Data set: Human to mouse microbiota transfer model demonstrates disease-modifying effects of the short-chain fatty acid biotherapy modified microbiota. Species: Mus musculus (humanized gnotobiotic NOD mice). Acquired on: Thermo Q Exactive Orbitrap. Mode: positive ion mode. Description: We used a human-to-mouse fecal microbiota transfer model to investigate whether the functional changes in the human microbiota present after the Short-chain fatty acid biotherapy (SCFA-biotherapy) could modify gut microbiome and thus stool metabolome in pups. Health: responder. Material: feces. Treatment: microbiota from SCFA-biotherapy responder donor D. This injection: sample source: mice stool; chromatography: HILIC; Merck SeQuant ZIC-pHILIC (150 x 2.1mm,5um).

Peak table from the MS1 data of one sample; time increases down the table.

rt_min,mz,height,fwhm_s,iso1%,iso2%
8.04,302.136,1.5e6,52,-,-
8.04,315.155,1.2e6,49,-,-
8.06,330.101,4.3e6,15,-,-
8.06,190.144,2.8e6,28,-,-
8.06,302.172,2.5e6,30,-,-
8.06,118.065,1.1e6,15,-,-
8.06,491.248,1.1e6,21,-,-
8.06,322.144,1.1e6,32,-,-
8.06,391.219,9.8e5,32,-,-
8.07,320.182,4.7e6,36,-,-
8.07,380.182,4.0e6,16,-,-
8.07,418.161,3.1e6,12,-,-
8.07,213.124,2.8e6,18,-,-
8.07,405.106,1.7e6,10,-,-
8.07,410.193,1.6e6,11,-,-
8.07,423.199,1.5e6,17,-,-
8.07,478.240,1.3e6,30,-,-
8.07,209.093,1.2e6,27,-,-
8.09,282.145,2.5e6,31,-,-
8.09,169.076,1.8e6,12,-,-
8.09,192.033,1.8e6,11,-,-
8.09,321.145,1.3e6,35,-,-
8.09,228.135,1.2e6,21,-,-
8.09,183.077,1.2e6,27,-,-
8.09,431.251,1.0e6,90,-,-
8.09,240.144,1.0e6,12,-,-
8.10,192.048,2.2e6,14,-,-
8.10,331.141,1.4e6,12,-,-
8.12,240.087,1.9e6,43,-,-
8.12,339.156,1.3e6,36,-,-
8.13,228.124,1.9e6,49,-,-
8.13,192.081,1.7e6,7,-,-
8.13,150.092,1.2e6,15,-,-
8.13,495.247,1.1e6,22,-,-
8.13,192.095,1.0e6,15,-,-
8.15,239.139,3.8e6,17,-,-
8.15,467.251,3.0e6,34,35,-
8.15,377.171,2.0e6,16,-,-
8.15,378.172,1.3e6,15,-,-
8.15,113.035,1.1e6,10,-,-
8.16,313.140,3.9e6,20,14,-
8.16,226.071,3.2e6,30,-,-
8.16,168.066,2.4e6,20,-,-
8.16,415.220,2.1e6,23,-,-
8.16,250.074,1.0e6,23,-,-
8.16,209.129,9.9e5,22,-,-
8.18,224.092,3.1e6,35,-,-
8.19,232.155,4.9e6,16,-,-
8.19,250.108,2.5e6,17,-,-
8.19,366.178,1.9e6,24,-,-
8.19,222.099,1.8e6,40,-,-
8.19,201.124,1.3e6,52,-,-
8.19,272.161,1.2e6,56,-,-
8.19,86.097,1.1e6,14,-,-
8.19,301.140,1.0e6,36,-,-
8.21,248.092,3.5e6,16,-,-
8.21,407.268,2.5e6,23,32,-
8.21,214.071,1.2e6,44,-,-
8.22,313.119,2.1e6,15,-,-
8.22,368.182,1.4e6,41,-,-
8.24,198.077,4.1e6,24,-,-
8.24,290.137,2.3e6,45,-,-
8.24,287.070,1.7e6,14,-,-
8.24,465.236,1.1e6,24,-,-
8.24,130.087,9.9e5,30,-,-
8.25,307.202,1.9e6,36,-,-
8.27,261.165,4.0e6,57,-,-
8.27,133.032,3.6e6,14,-,-
8.27,217.119,2.0e6,62,-,-
8.28,241.118,3.9e6,45,-,-
8.28,115.087,3.0e6,13,-,-
8.28,132.084,1.0e6,14,-,-
8.28,361.285,1.0e6,51,-,-
8.30,224.140,3.9e6,29,-,-
8.30,233.113,1.8e6,48,-,-
8.30,445.231,1.1e6,25,-,-
8.30,321.214,1.1e6,9,-,-
8.30,294.119,1.0e6,22,-,-
8.31,151.062,2.5e6,15,-,-
8.31,264.146,1.7e6,29,-,-
8.31,284.112,1.5e6,39,-,-
8.33,295.150,2.9e6,15,-,-
8.33,194.082,2.9e6,30,-,-
8.33,178.074,1.0e6,14,-,-
8.33,482.234,1.0e6,25,-,-
8.34,273.145,5.0e6,27,-,-
8.34,128.082,3.8e6,13,-,-
8.34,206.082,2.8e6,16,-,-
8.34,283.104,2.8e6,14,-,-
8.34,203.090,2.3e6,16,-,-
8.36,200.104,2.5e6,21,-,-
8.36,296.113,1.9e6,56,-,-
8.36,319.202,1.8e6,15,-,-
8.36,381.180,1.5e6,35,-,-
8.36,479.251,1.1e6,15,-,-
8.36,400.219,1.1e6,79,-,-
8.37,145.086,3.3e6,14,-,-
8.37,181.108,3.0e6,14,-,-
8.37,352.199,2.6e6,21,-,-
8.37,204.066,1.6e6,14,-,-
